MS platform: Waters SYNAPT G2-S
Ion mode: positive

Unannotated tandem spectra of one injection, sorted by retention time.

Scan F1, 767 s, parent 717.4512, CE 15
#Peak m/z	Abund
89.0594	43
208.7591	44
473.0829	56
482.5442	100
509.0726	64
510.8210	59
537.0947	46
555.3531	85
566.6707	62
605.7837	59
612.5442	84
616.5459	56
619.9705	46
686.8534	48
687.7545	64
694.7884	53
706.2346	67
709.1545	75

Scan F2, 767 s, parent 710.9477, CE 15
#Peak m/z	Abund
213.1116	56
327.6957	80
364.7330	65
427.0332	60
498.7793	76
522.3257	79
541.9908	60
615.9351	98
642.5969	81
651.0457	82
657.2465	62
667.2638	61
667.5358	58
668.5776	100
677.0387	69
691.6735	62
702.6915	71
708.9860	89

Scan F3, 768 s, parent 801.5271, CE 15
#Peak m/z	Abund
499.0164	57
619.4640	58
640.7621	35
642.3989	29
644.5638	49
655.0900	40
664.5343	34
677.5962	32
688.1699	26
711.4538	35
743.4678	29
771.3721	27
781.2529	28
784.4693	39
787.8896	43
797.6877	27
798.4366	29
801.5172	100

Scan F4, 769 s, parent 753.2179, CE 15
#Peak m/z	Abund
103.0754	50
396.9159	64
449.5175	63
451.2458	51
458.1151	52
473.5256	60
474.3006	49
524.7177	60
577.6826	51
624.3575	57
625.8844	67
648.2081	63
658.6508	64
680.4326	71
725.9742	100
727.0560	54
731.2134	60
742.7974	55

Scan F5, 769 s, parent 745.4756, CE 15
#Peak m/z	Abund
184.0745	96
452.6747	48
460.2683	42
536.5193	82
542.0071	48
548.3416	68
554.1702	41
575.3259	51
614.0063	40
654.4942	79
658.0829	42
666.0178	60
687.4455	43
690.5961	59
710.1094	51
729.0590	71
734.3008	48
734.8709	100

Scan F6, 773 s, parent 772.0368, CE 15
#Peak m/z	Abund
415.7617	97
416.2675	88
489.3045	66
527.6005	82
536.6758	61
543.1752	61
547.8307	70
587.6925	64
625.4948	68
675.4122	63
690.7515	92
691.7561	66
724.4503	61
732.2098	68
743.6835	97
758.0825	64
761.0560	100
762.0864	88

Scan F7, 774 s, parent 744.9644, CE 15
#Peak m/z	Abund
279.0639	86
417.9337	58
433.2605	75
439.2594	60
476.9467	59
505.2997	58
523.7908	72
584.1005	85
599.3638	86
612.9337	61
622.8820	56
656.7885	100
684.1604	57
688.1823	72
699.1730	70
701.8171	78
717.5839	76
732.6676	67

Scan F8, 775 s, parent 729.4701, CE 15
#Peak m/z	Abund
267.9818	57
490.8085	62
505.3067	67
573.9579	53
584.3542	59
663.4066	58
683.6801	58
697.1005	65
712.2352	70
716.7205	65
717.9371	70
720.9014	61
720.9941	64
721.8251	100
722.4457	68
724.7169	56
725.9326	83
729.4619	78

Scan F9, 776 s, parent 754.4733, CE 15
#Peak m/z	Abund
86.0941	33
184.0722	100
185.0780	32
278.9433	30
438.4656	48
455.0319	29
507.3110	32
531.0635	31
595.2043	36
636.3878	40
637.8444	30
642.4536	37
670.8022	38
706.8155	46
709.4399	49
713.4235	45
724.1266	33
754.4660	81

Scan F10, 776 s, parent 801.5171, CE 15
#Peak m/z	Abund
552.5925	38
561.0777	47
604.1268	30
624.0946	33
694.9328	33
699.4492	50
724.4437	29
741.7406	29
744.6114	62
747.8543	31
748.4609	28
753.4666	37
758.3626	28
775.2147	31
776.0336	32
784.0165	100
784.2245	39
787.7146	57

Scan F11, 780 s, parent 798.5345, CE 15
#Peak m/z	Abund
184.0754	11
464.4305	10
477.2900	6
514.1596	6
552.8229	10
582.1976	8
657.4088	8
726.6334	6
735.9308	5
739.4443	5
739.4636	36
740.4653	33
754.9623	13
777.3301	5
778.1692	9
783.4047	8
796.7058	6
798.5342	100

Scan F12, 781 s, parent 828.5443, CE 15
#Peak m/z	Abund
513.2345	7
548.3256	13
554.8471	8
623.4975	7
645.4841	62
645.9788	6
646.4840	35
647.4954	12
709.9323	9
769.4701	25
769.4873	11
770.4754	12
773.4855	8
793.1180	7
808.7172	9
815.3062	10
819.6759	15
828.5449	100

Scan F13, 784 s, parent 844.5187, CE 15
#Peak m/z	Abund
345.8483	7
423.2610	8
439.5388	6
501.7669	8
576.0367	11
606.5638	10
609.5126	9
612.5122	7
733.6179	16
736.4377	9
755.6281	7
785.4395	30
785.4550	40
786.4462	33
787.4446	15
825.0016	8
837.0037	8
844.5243	100

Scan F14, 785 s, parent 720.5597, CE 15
#Peak m/z	Abund
380.9722	48
457.8788	84
491.3033	54
519.8127	90
522.8284	66
551.0803	62
552.3388	100
562.7590	76
578.6940	50
623.3887	52
629.6194	52
640.9727	65
655.9430	58
656.5761	84
677.2402	50
689.7363	48
702.6921	77
711.2831	53

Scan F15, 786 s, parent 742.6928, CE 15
#Peak m/z	Abund
270.9531	48
512.3002	56
544.0867	43
545.0933	70
554.9641	80
596.6970	54
612.7117	58
634.2515	53
655.1793	60
657.7360	46
666.4075	52
688.4340	100
726.6354	48
733.3702	77
734.6588	66
736.7850	52
737.1113	66
737.5598	55

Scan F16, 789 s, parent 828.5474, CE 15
#Peak m/z	Abund
610.7040	12
629.5482	13
645.4760	80
645.4916	47
646.4724	18
646.4832	62
647.4946	22
708.1992	14
738.9460	12
740.9612	14
741.2233	12
769.4691	75
770.4671	17
784.1913	16
795.9276	14
798.9052	18
828.5413	100
828.5587	51

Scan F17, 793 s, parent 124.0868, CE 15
#Peak m/z	Abund
71.1074	66
83.0595	53
107.3049	69
108.5132	34
124.0866	100

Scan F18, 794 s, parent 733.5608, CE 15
#Peak m/z	Abund
86.0968	40
184.0732	100
459.2914	27
542.6933	25
566.5473	26
590.5679	27
668.5415	30
699.4848	45
712.4409	38
715.8459	24
716.5649	31
720.6843	47
722.0381	32
726.0439	24
726.0692	30
726.5927	49
730.1348	48
731.9973	24

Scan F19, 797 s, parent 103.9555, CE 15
#Peak m/z	Abund
53.7872	100

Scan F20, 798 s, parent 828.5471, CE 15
#Peak m/z	Abund
322.2014	8
623.4993	16
645.4819	93
646.4866	36
760.3745	9
769.4713	45
770.4632	13
770.4820	20
773.3521	8
777.1227	10
786.5094	8
802.2847	8
804.9945	12
807.3510	7
820.1262	9
820.7592	11
826.6067	8
828.5425	100

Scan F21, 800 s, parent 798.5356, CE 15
#Peak m/z	Abund
739.4641	68
740.4720	22
741.8223	7
768.3378	7
769.5745	9
774.2919	7
778.4820	9
783.4930	8
787.2924	8
791.9163	7
792.8842	10
792.9036	9
794.0493	8
794.1109	7
794.6036	13
796.2480	8
796.8135	7
798.5340	100

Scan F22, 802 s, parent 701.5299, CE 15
#Peak m/z	Abund
184.0723	100
226.9512	40
608.3755	42
630.6251	41
672.4177	46
675.7067	45
681.8566	47
684.5092	37
688.7649	75
688.7844	58
689.4393	40
691.3994	52
692.1524	47
693.6620	42
695.3439	40
696.3406	53
697.5070	55
701.5257	57

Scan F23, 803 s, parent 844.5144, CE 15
#Peak m/z	Abund
449.0977	10
649.8764	18
661.4510	10
785.4483	100
786.4398	10
786.4528	32
787.4507	9
788.4456	10
805.1153	13
807.6701	13
818.7993	15
825.5036	9
827.1307	12
836.5119	14
836.7188	13
836.8706	10
837.3556	9
844.5142	88

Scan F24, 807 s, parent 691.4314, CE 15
#Peak m/z	Abund
89.0592	33
403.2308	21
461.2713	21
572.3309	23
661.0104	21
663.4213	22
665.8979	21
673.8712	30
676.4088	23
679.3213	22
683.6494	29
685.4200	48
686.2084	21
688.4189	26
689.6622	22
689.8614	23
689.8864	21
691.4266	100

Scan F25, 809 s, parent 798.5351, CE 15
#Peak m/z	Abund
184.0729	19
488.4347	32
517.8104	20
547.2897	16
553.3260	23
558.1230	16
559.0999	23
676.3638	16
683.8344	15
739.4600	25
759.5998	16
772.7735	17
785.9865	20
787.0620	17
791.1989	18
794.4678	16
796.5193	22
798.5317	100

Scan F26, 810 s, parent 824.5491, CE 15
#Peak m/z	Abund
214.9144	84
617.8318	58
618.5413	58
651.0023	71
651.9971	67
663.8299	88
676.2756	69
742.1037	93
749.7860	100
773.6919	67
777.6874	67
793.0826	61
801.4365	80
807.3787	78
810.8642	84
814.3454	67
817.9951	82
823.0000	57

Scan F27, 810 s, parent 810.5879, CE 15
#Peak m/z	Abund
86.0964	12
125.0002	13
184.0733	100
341.1448	9
539.2589	9
555.1635	11
698.6277	16
730.8037	9
733.7670	10
738.0349	15
753.3307	12
771.3030	9
778.0433	10
783.0558	12
795.0379	9
796.2514	14
803.1489	9
810.5979	17

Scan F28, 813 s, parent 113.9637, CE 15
#Peak m/z	Abund
55.9263	14
63.0501	29
67.0151	27
67.9267	34
69.9483	35
74.0645	75
78.9954	41
79.9396	15
80.0403	32
82.0842	63
82.8709	100
82.8825	36
86.9399	54
90.9817	26
100.9831	20
109.0892	21
110.8635	15
113.9644	25

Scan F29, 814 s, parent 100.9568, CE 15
#Peak m/z	Abund
54.4708	47
59.8635	52
60.9438	88
78.0594	100

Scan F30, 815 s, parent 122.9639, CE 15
#Peak m/z	Abund
57.7469	58
72.0423	100
107.0597	58

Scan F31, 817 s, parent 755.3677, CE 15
#Peak m/z	Abund
50.9619	30
79.9623	23
80.0225	22
127.0687	31
184.0726	100
241.1736	38
311.9716	29
320.2754	19
476.2338	24
483.8815	27
497.4091	37
515.2410	23
592.0877	23
685.6328	25
689.3506	21
695.6300	22
723.1274	26
752.4868	29

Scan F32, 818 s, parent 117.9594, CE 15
#Peak m/z	Abund
63.7256	11
90.7930	100
96.1612	43

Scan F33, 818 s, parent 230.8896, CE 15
#Peak m/z	Abund
104.9572	23
124.8953	17
128.9093	27
132.9024	100
133.9037	25
134.8905	26
134.8967	17
148.0230	23
149.9085	21
150.9146	70
152.9013	33
168.9129	28
168.9271	30
173.9202	17
174.1231	19
174.9286	23
193.8649	16
202.8756	19

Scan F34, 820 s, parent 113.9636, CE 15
#Peak m/z	Abund
54.9261	100
68.0605	19
68.9940	54
70.9538	29
75.0198	47
82.9741	25
83.9314	18
87.9310	32
92.0926	23
105.9486	31
107.0073	67
113.9631	23

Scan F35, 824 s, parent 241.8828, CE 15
#Peak m/z	Abund
72.9355	28
101.9527	23
101.9774	40
112.9531	19
116.9269	15
140.8715	18
140.8871	23
145.9141	21
155.8620	29
158.8864	30
160.9479	24
163.9201	17
165.8715	17
167.2186	14
172.8647	100
174.8641	16
192.8944	15
232.8295	18

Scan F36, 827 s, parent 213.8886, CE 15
#Peak m/z	Abund
90.9023	84
92.9013	35
96.9627	17
101.9408	13
103.9426	15
128.8941	33
130.9336	26
131.9294	100
131.9355	21
132.8698	14
132.9268	14
133.9249	52
134.9432	14
135.9257	27
138.9834	15
151.9144	15
188.8674	16
194.9060	17

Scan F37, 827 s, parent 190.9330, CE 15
#Peak m/z	Abund
67.9350	29
69.9815	56
70.9417	37
82.9810	35
91.9585	35
107.0460	61
108.8937	37
109.9048	28
113.9594	34
113.9645	100
132.9047	39
135.0433	43
138.9644	53
168.9216	31

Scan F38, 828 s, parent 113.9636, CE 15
#Peak m/z	Abund
54.6161	66
59.4947	22
67.2325	24
67.5681	24
71.1450	24
71.1731	29
72.2372	100
78.3887	47
78.8689	25
84.7372	22
87.8953	73
88.0462	32
89.6112	20
94.6539	43
97.5812	30
100.3240	19
102.2892	32
111.7421	37

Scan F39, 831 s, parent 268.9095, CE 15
#Peak m/z	Abund
72.9378	52
135.9934	42
139.8634	57
140.8740	77
149.9050	43
156.8897	80
162.8851	47
166.9313	52
167.1806	57
168.8648	51
169.9197	60
180.2096	97
182.8777	43
194.9141	100
195.0425	44
199.9317	44
210.8822	43
257.8573	71

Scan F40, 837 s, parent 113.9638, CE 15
#Peak m/z	Abund
50.9260	48
70.0656	55
75.8990	47
80.0637	94
82.9542	31
83.9895	37
84.9459	39
85.0681	78
99.9336	100
104.1259	43

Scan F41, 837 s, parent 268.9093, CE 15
#Peak m/z	Abund
104.9797	100
128.8927	25
128.9080	25
148.9210	64
155.8573	27
156.8595	26
165.9229	33
173.8686	35
205.8820	26
208.8841	22
208.9029	29
209.9446	23
210.8836	47
212.8783	53
219.1329	36
226.9985	38
230.8688	39
265.7972	22

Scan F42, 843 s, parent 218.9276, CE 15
#Peak m/z	Abund
92.0496	100
99.9334	39
114.9812	57
118.9235	71
122.9490	43
127.8636	45
150.9151	71
155.8567	35
156.8871	43
157.8963	37
174.8740	55
192.8652	59
202.0789	71
203.0793	37
203.8275	39
215.8221	45
217.0825	65
217.0923	76

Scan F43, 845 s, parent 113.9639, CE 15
#Peak m/z	Abund
60.9098	52
67.8840	66
90.0094	100
97.9943	63
106.0650	60

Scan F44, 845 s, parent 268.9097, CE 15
#Peak m/z	Abund
112.9506	36
127.8640	29
133.9062	21
136.0622	25
149.9092	28
151.9201	22
172.8657	46
177.8843	35
178.8709	51
182.8517	38
185.8173	27
185.8789	27
187.2030	27
190.9329	27
192.8709	41
205.8830	24
210.8828	100
263.7973	21

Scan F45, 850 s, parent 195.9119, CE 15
#Peak m/z	Abund
94.9647	41
96.9603	100
113.9611	37
114.9343	70
114.9591	37
120.9532	63
136.9021	43
156.0831	67
162.8790	37
176.8983	43

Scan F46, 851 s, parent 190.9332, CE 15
#Peak m/z	Abund
68.9607	43
96.9644	43
97.9695	91
100.9318	43
111.9244	54
112.9513	51
114.0219	43
120.9536	66
126.9153	69
133.9063	97
134.9008	46
134.9995	43
143.8582	40
150.9083	60
150.9174	60
168.9273	100

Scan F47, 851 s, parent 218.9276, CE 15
#Peak m/z	Abund
111.8877	43
115.9792	54
118.9209	51
120.9536	94
120.9576	42
129.8754	61
130.8982	37
132.8994	46
132.9038	46
138.1478	43
140.9644	39
150.9182	100
169.9214	44
169.9343	44
173.8685	54
199.9247	68
209.8706	63
211.8726	39

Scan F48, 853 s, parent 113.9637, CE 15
#Peak m/z	Abund
55.0002	73
66.8829	59
72.9364	100
79.9855	79
81.9337	53
86.1017	53
95.1068	47
108.8819	56
113.9640	90

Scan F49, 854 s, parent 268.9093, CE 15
#Peak m/z	Abund
112.1143	73
113.9779	51
128.8736	55
151.8675	45
156.8855	63
165.8480	42
166.9346	39
168.9258	39
170.0233	73
174.9045	40
178.0122	39
187.8714	43
196.9736	69
209.9420	43
223.8857	55
225.8209	40
230.7585	100
231.8380	66

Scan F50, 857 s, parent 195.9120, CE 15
#Peak m/z	Abund
89.9410	26
97.9706	20
110.0240	21
113.9618	73
114.9459	27
117.9327	21
118.9209	28
122.9514	48
125.9672	31
138.9633	75
144.8653	20
152.0323	100
181.0845	21

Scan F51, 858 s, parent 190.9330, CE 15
#Peak m/z	Abund
96.9622	19
103.0544	15
107.0476	31
107.0512	15
124.9637	23
132.9024	100
132.9088	19
133.8456	15
135.0446	31
135.0519	19
140.9808	47
150.9119	10
150.9160	33
152.9011	21
158.0415	32
168.9244	26
187.8566	19

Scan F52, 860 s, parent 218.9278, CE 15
#Peak m/z	Abund
72.9364	30
85.1026	36
86.9757	32
115.0538	32
116.0631	77
118.9205	66
132.9046	79
133.9114	85
134.9109	38
136.9304	87
138.9632	28
143.8550	70
150.9120	28
151.9238	100
168.9289	36
169.9310	28
178.1305	51
190.9232	87

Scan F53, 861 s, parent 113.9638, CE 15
#Peak m/z	Abund
74.0972	100
87.9465	58
88.9295	96
92.0024	88
93.9269	77
95.0854	69
111.8587	54

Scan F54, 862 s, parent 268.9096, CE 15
#Peak m/z	Abund
132.9045	94
133.9057	76
148.9272	52
151.8769	42
166.9333	41
170.8656	39
172.8627	65
192.8648	45
203.8797	47
208.8813	39
218.9412	47
220.8281	44
221.0935	47
222.8684	64
223.8915	100
223.9061	80
227.7960	44
228.8957	45

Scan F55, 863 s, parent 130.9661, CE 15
#Peak m/z	Abund
113.9659	100

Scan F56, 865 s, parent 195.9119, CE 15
#Peak m/z	Abund
53.0620	28
78.0350	60
111.1241	35
111.9871	23
113.9639	35
120.9531	24
126.0329	40
126.8865	27
135.0443	31
136.0493	23
140.9515	24
146.0869	48
147.0012	23
156.9733	72
165.1538	45
166.8771	24
177.8070	100
185.1361	25

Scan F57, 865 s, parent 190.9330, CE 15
#Peak m/z	Abund
72.9373	29
72.9513	18
73.9393	22
88.9705	12
100.9305	16
118.9185	13
121.9445	11
131.8983	12
132.8994	16
132.9041	100
133.1603	11
150.9142	16
157.1677	13
186.1194	18

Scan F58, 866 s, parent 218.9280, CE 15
#Peak m/z	Abund
124.0225	36
124.9297	19
130.9259	28
132.9051	100
133.9090	52
138.9163	17
138.9607	25
138.9684	50
140.0496	53
140.9113	34
143.0743	17
143.8926	27
149.9255	19
151.9140	26
151.9240	18
162.9176	30
185.9087	28
196.9188	25

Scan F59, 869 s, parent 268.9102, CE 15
#Peak m/z	Abund
57.8948	41
85.0160	56
112.9011	40
128.8755	43
132.9030	54
149.9049	60
150.9165	49
169.9094	43
180.8497	49
181.8628	49
192.8702	70
199.8291	49
202.8918	41
204.1882	69
209.8755	50
210.8832	100
212.8687	59
217.8836	74

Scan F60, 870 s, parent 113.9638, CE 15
#Peak m/z	Abund
95.9002	100
113.9640	47
